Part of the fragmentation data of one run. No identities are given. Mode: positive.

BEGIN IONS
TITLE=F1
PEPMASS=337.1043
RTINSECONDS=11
294.9178 100
312.9279 68
290.8965 29
308.9087 29
276.9095 27
295.9174 16
313.9287 16
272.8855 13
296.9158 12
314.9232 11
326.9192 11
317.9377 9
291.8997 8
297.8977 7
337.1075 7
298.9074 7
242.9134 7
277.9062 6
END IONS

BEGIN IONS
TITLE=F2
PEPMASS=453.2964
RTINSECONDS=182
414.8587 100
239.0881 79
102.0908 69
432.8646 44
416.8618 39
152.1059 30
453.2997 26
412.8516 24
396.8471 20
451.2169 19
415.8660 19
450.8766 19
372.8799 18
394.8504 16
446.8484 15
END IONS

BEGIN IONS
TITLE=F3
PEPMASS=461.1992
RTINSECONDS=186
461.2006 100
459.1830 13
428.8535 3
446.8672 2
368.8788 2
410.8430 2
END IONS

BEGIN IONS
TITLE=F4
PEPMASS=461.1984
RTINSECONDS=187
461.1992 100
459.1833 31
428.8538 5
446.8654 5
368.8885 3
459.1242 3
359.8780 3
290.8941 3
351.8861 3
410.8387 3
END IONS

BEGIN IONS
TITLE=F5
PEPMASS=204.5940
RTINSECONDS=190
164.0404 100
174.9845 19
163.0314 10
165.0465 8
131.0599 7
138.9637 6
172.9680 6
184.9685 5
200.9447 4
END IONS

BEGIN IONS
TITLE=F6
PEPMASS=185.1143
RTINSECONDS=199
142.9843 100
174.9846 71
133.9795 71
156.9758 25
124.9747 20
84.9600 15
172.9669 14
138.9626 13
113.9639 10
143.9830 10
163.9607 10
120.9527 8
176.9820 8
158.9891 8
122.9694 6
157.9721 6
103.9942 5
144.9777 5
END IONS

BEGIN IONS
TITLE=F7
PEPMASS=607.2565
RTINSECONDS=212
607.2570 100
566.7999 7
110.0712 6
408.8330 4
END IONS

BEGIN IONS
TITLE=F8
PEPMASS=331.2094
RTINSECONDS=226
331.2090 100
329.1919 16
290.9008 6
269.9256 5
260.9167 5
299.8989 3
193.9442 3
232.9348 3
END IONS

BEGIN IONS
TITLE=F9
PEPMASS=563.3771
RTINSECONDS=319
563.3755 100
184.0732 12
561.3535 4
END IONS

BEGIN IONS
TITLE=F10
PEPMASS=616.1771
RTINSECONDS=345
616.1771 100
557.1640 27
558.1675 11
614.1814 7
555.1674 2
559.1704 2
END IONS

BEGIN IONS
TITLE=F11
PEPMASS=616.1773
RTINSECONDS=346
616.1773 100
557.1641 34
558.1671 13
614.1823 6
555.1678 3
559.1671 2
END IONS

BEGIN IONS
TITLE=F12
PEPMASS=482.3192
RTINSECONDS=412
283.2638 100
341.3040 54
284.2647 30
342.3152 8
310.3087 6
164.1273 5
482.3184 4
END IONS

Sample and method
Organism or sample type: Mus musculus
MS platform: impact
Preparation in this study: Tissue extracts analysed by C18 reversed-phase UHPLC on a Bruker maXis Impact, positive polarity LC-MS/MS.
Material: uterus
Method: C18 RP-UHPLC positive maXis Impact
Treatment: Candida colonization
Repository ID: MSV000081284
